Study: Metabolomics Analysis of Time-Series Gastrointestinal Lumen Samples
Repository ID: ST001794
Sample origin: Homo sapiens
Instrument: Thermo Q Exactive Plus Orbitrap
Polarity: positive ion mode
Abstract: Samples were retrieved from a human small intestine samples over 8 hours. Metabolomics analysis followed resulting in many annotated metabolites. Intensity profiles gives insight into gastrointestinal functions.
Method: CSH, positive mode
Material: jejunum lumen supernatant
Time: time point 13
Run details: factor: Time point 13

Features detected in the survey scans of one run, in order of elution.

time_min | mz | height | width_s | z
0.53 | 308.208 | 2.2e5 | 4 | -
0.53 | 259.239 | 2.0e5 | 3 | -
0.53 | 545.347 | 1.7e5 | 3 | -
0.53 | 398.311 | 1.7e5 | 4 | -
0.53 | 773.306 | 1.3e5 | 2 | -
0.53 | 378.251 | 1.2e5 | 3 | -
0.53 | 495.382 | 6.6e5 | 2 | -
0.53 | 472.306 | 5.9e5 | 2 | -
0.53 | 359.272 | 4.7e5 | 2 | -
0.53 | 336.203 | 4.3e5 | 2 | -
0.53 | 741.280 | 4.1e5 | 2 | 1
0.53 | 563.332 | 3.9e5 | 1 | -
0.53 | 439.316 | 2.4e5 | 2 | -
0.53 | 360.276 | 2.3e5 | 5 | -
0.53 | 264.234 | 2.3e5 | 2 | -
0.53 | 219.175 | 2.2e5 | 2 | -
0.53 | 584.419 | 1.3e5 | 1 | -
0.53 | 242.212 | 1.3e5 | 2 | -
0.53 | 462.308 | 1.2e5 | 2 | -
0.54 | 470.290 | 7.2e5 | 2 | -
0.54 | 493.366 | 6.4e5 | 2 | -
0.54 | 399.264 | 3.0e5 | 3 | 1
0.54 | 385.344 | 2.8e5 | 2 | -
0.54 | 492.271 | 2.0e5 | 1 | -
0.54 | 291.197 | 1.9e5 | 2 | -
0.54 | 331.062 | 1.4e5 | 1 | -
0.55 | 481.300 | 4.1e5 | 2 | -
0.55 | 715.354 | 3.2e5 | 2 | 1
0.55 | 710.399 | 2.5e5 | 2 | -
0.55 | 178.123 | 2.1e5 | 4 | -
0.55 | 211.170 | 2.1e5 | 4 | -
0.55 | 376.159 | 1.7e5 | 2 | -
0.55 | 513.303 | 1.3e5 | 4 | -
0.55 | 187.058 | 1.3e5 | 6 | -
0.55 | 258.099 | 1.3e5 | 5 | -
0.55 | 246.244 | 1.2e5 | 3 | -
0.55 | 677.373 | 1.2e5 | 2 | -
0.55 | 404.266 | 1.2e5 | 5 | -
0.56 | 386.292 | 7.1e5 | 2 | 1
0.56 | 250.179 | 5.6e5 | 3 | 1
0.56 | 340.250 | 5.1e5 | 3 | 1
0.56 | 353.270 | 4.4e5 | 4 | -
0.56 | 193.160 | 3.3e5 | 3 | 1
0.56 | 175.149 | 2.1e5 | 3 | -
0.56 | 539.304 | 1.6e5 | 1 | -
0.56 | 497.313 | 1.5e5 | 3 | -
0.56 | 200.193 | 1.3e5 | 7 | -
0.56 | 188.055 | 1.2e5 | 5 | -
0.57 | 239.129 | 3.9e5 | 2 | -
0.57 | 284.187 | 3.9e5 | 2 | -
0.57 | 506.293 | 3.8e5 | 2 | -
0.57 | 163.076 | 3.6e5 | 2 | -
0.57 | 261.111 | 2.9e5 | 2 | -
0.57 | 379.326 | 2.4e5 | 3 | -
0.57 | 528.275 | 1.9e5 | 2 | -
0.57 | 256.047 | 1.4e5 | 2 | -
0.57 | 553.301 | 1.4e5 | 3 | -
0.57 | 372.276 | 1.3e5 | 3 | -
0.57 | 421.306 | 6.7e5 | 1 | -
0.57 | 412.308 | 4.7e5 | 2 | -
0.57 | 352.334 | 3.6e5 | 3 | -
0.57 | 292.177 | 3.5e5 | 2 | -
0.57 | 368.281 | 1.8e5 | 2 | -
0.57 | 242.122 | 1.8e5 | 7 | -
0.57 | 320.208 | 1.7e5 | 2 | -
0.57 | 146.981 | 1.7e5 | 8 | -
0.57 | 380.266 | 1.3e5 | 2 | -
0.57 | 436.344 | 1.3e5 | 5 | -
0.57 | 526.358 | 1.2e5 | 2 | -
0.58 | 348.327 | 6.2e5 | 2 | -
0.58 | 465.334 | 3.0e5 | 2 | -
0.58 | 460.271 | 2.0e5 | 3 | -
0.59 | 330.265 | 6.9e5 | 2 | -
0.59 | 397.308 | 5.6e5 | 4 | 1
0.59 | 382.260 | 2.8e5 | 3 | -
0.59 | 506.332 | 2.7e5 | 1 | -
0.59 | 353.232 | 1.8e5 | 3 | -
0.59 | 524.343 | 1.4e5 | 2 | -
0.59 | 418.245 | 1.4e5 | 3 | -
0.60 | 214.101 | 7.3e5 | 10 | -
0.60 | 366.265 | 5.8e5 | 2 | -
0.60 | 397.344 | 3.3e5 | 2 | -
0.60 | 354.265 | 2.2e5 | 4 | -
0.60 | 212.075 | 2.2e5 | 5 | -
0.60 | 280.265 | 2.0e5 | 5 | -
0.60 | 296.260 | 1.7e5 | 11 | -
0.60 | 254.213 | 1.6e5 | 2 | -
0.60 | 551.444 | 8.0e5 | 4 | -
0.60 | 536.337 | 7.9e5 | 2 | 1
0.60 | 537.428 | 6.9e5 | 4 | 1
0.60 | 1348.957 | 6.8e5 | 2 | 1
0.60 | 919.114 | 6.6e5 | 2 | 2
0.60 | 224.906 | 6.3e5 | 2 | -
0.60 | 1143.773 | 5.4e5 | 1 | -
0.60 | 390.214 | 5.2e5 | 2 | -
0.60 | 1370.935 | 4.5e5 | 2 | -
0.60 | 523.413 | 4.3e5 | 2 | -
0.60 | 201.165 | 4.3e5 | 2 | -
0.60 | 224.913 | 4.2e5 | 2 | -
0.60 | 929.604 | 4.1e5 | 2 | 2
0.60 | 375.323 | 4.0e5 | 3 | -
0.60 | 765.472 | 3.9e5 | 1 | -
0.60 | 493.365 | 3.7e5 | 2 | -
0.60 | 635.375 | 3.6e5 | 2 | -
0.60 | 128.062 | 3.4e5 | 1 | -
0.60 | 321.259 | 3.3e5 | 4 | -
0.60 | 225.157 | 3.2e5 | 3 | -
0.60 | 123.843 | 1.8e5 | 3 | -
0.61 | 552.332 | 3.9e5 | 2 | -
0.61 | 199.181 | 1.5e5 | 2 | -
0.61 | 123.845 | 1.4e5 | 3 | -
0.61 | 348.203 | 1.4e5 | 2 | -
0.61 | 192.139 | 7.3e5 | 2 | -
0.61 | 332.208 | 3.8e5 | 2 | -
0.61 | 506.350 | 3.3e5 | 2 | -
0.61 | 319.192 | 3.1e5 | 3 | -
0.61 | 393.313 | 3.0e5 | 4 | -
0.61 | 959.569 | 2.7e5 | 2 | -
0.62 | 236.169 | 4.1e5 | 6 | -
0.62 | 538.352 | 3.7e5 | 3 | -
0.62 | 346.260 | 3.4e5 | 2 | -
0.62 | 198.178 | 2.4e5 | 23 | -
0.62 | 318.229 | 1.8e5 | 4 | -
0.62 | 438.323 | 1.4e5 | 2 | -
0.63 | 712.415 | 4.8e5 | 3 | 1
0.63 | 214.145 | 3.4e5 | 3 | -
0.63 | 219.139 | 2.9e5 | 2 | -
0.63 | 395.329 | 1.2e5 | 2 | -
0.64 | 478.249 | 8.2e5 | 2 | -
0.64 | 328.322 | 7.7e5 | 2 | -
0.64 | 943.604 | 7.1e5 | 4 | 1
0.64 | 442.355 | 5.4e5 | 2 | -
0.64 | 831.632 | 5.1e5 | 2 | -
0.64 | 548.345 | 4.5e5 | 2 | -
0.64 | 230.401 | 4.4e5 | 2 | -
0.64 | 497.313 | 3.9e5 | 2 | -
0.64 | 532.350 | 3.1e5 | 2 | -
0.64 | 693.955 | 2.9e5 | 4 | 2
0.64 | 552.447 | 2.9e5 | 2 | -
0.64 | 230.408 | 2.8e5 | 3 | -
0.64 | 230.652 | 2.5e5 | 2 | -
0.64 | 329.007 | 2.3e5 | 2 | -
0.64 | 944.698 | 7.0e5 | 2 | 1
0.64 | 367.333 | 4.8e5 | 2 | -
0.64 | 488.270 | 3.9e5 | 3 | -
0.64 | 430.318 | 2.8e5 | 2 | -
0.64 | 327.009 | 2.6e5 | 2 | -
0.64 | 231.124 | 1.4e5 | 3 | -
0.64 | 197.168 | 1.2e5 | 11 | -
0.64 | 293.212 | 1.2e5 | 5 | -
0.65 | 401.339 | 5.7e5 | 2 | -
0.65 | 304.265 | 2.2e5 | 2 | -
0.65 | 180.160 | 1.9e5 | 7 | -
0.66 | 314.343 | 8.3e5 | 2 | 1
0.66 | 476.279 | 8.0e5 | 2 | -
0.66 | 717.370 | 7.4e5 | 2 | -
0.66 | 583.258 | 6.2e5 | 2 | 1
0.66 | 494.287 | 5.0e5 | 6 | 1
0.66 | 553.301 | 4.2e5 | 3 | 1
0.66 | 286.145 | 2.7e5 | 2 | -
0.66 | 553.424 | 2.4e5 | 1 | -
0.66 | 323.223 | 2.0e5 | 3 | -
0.66 | 578.392 | 1.6e5 | 3 | -
0.66 | 360.312 | 6.6e5 | 1 | -
0.66 | 214.148 | 5.3e5 | 3 | -
0.66 | 297.244 | 2.3e5 | 2 | -
0.66 | 315.254 | 1.6e5 | 1 | -
0.66 | 279.233 | 1.6e5 | 3 | -
0.67 | 358.297 | 4.7e5 | 2 | -
0.67 | 364.235 | 1.8e5 | 2 | -
0.67 | 419.290 | 1.8e5 | 1 | -
0.67 | 311.187 | 1.8e5 | 2 | -
0.68 | 442.318 | 8.1e5 | 2 | -
0.68 | 419.242 | 6.1e5 | 2 | -
0.68 | 508.365 | 5.0e5 | 2 | 1
0.68 | 414.287 | 3.0e5 | 2 | -
0.68 | 277.217 | 2.1e5 | 2 | -
0.68 | 335.221 | 1.9e5 | 2 | -
0.68 | 472.344 | 1.5e5 | 3 | -
0.68 | 313.239 | 1.5e5 | 2 | -
0.68 | 490.355 | 1.4e5 | 2 | -
0.69 | 460.271 | 2.1e5 | 4 | -
0.69 | 196.162 | 1.3e5 | 4 | -
0.70 | 172.170 | 3.5e5 | 2 | -
0.70 | 465.305 | 3.3e5 | 2 | -
0.70 | 142.004 | 2.5e5 | 3 | -
0.70 | 285.207 | 1.4e5 | 5 | -
0.70 | 343.133 | 1.2e5 | 2 | -
0.70 | 318.302 | 3.3e5 | 2 | -
0.70 | 249.207 | 3.1e5 | 2 | -
0.70 | 440.339 | 2.7e5 | 2 | -
0.70 | 436.307 | 2.0e5 | 2 | -
0.70 | 256.228 | 1.8e5 | 4 | -
0.70 | 406.245 | 1.2e5 | 2 | -
0.71 | 437.375 | 2.4e5 | 3 | -
0.71 | 576.305 | 2.3e5 | 2 | -
0.71 | 209.155 | 1.5e5 | 2 | -
0.71 | 374.306 | 1.2e5 | 1 | -
0.73 | 216.196 | 7.7e5 | 2 | -
0.73 | 414.371 | 5.9e5 | 2 | -
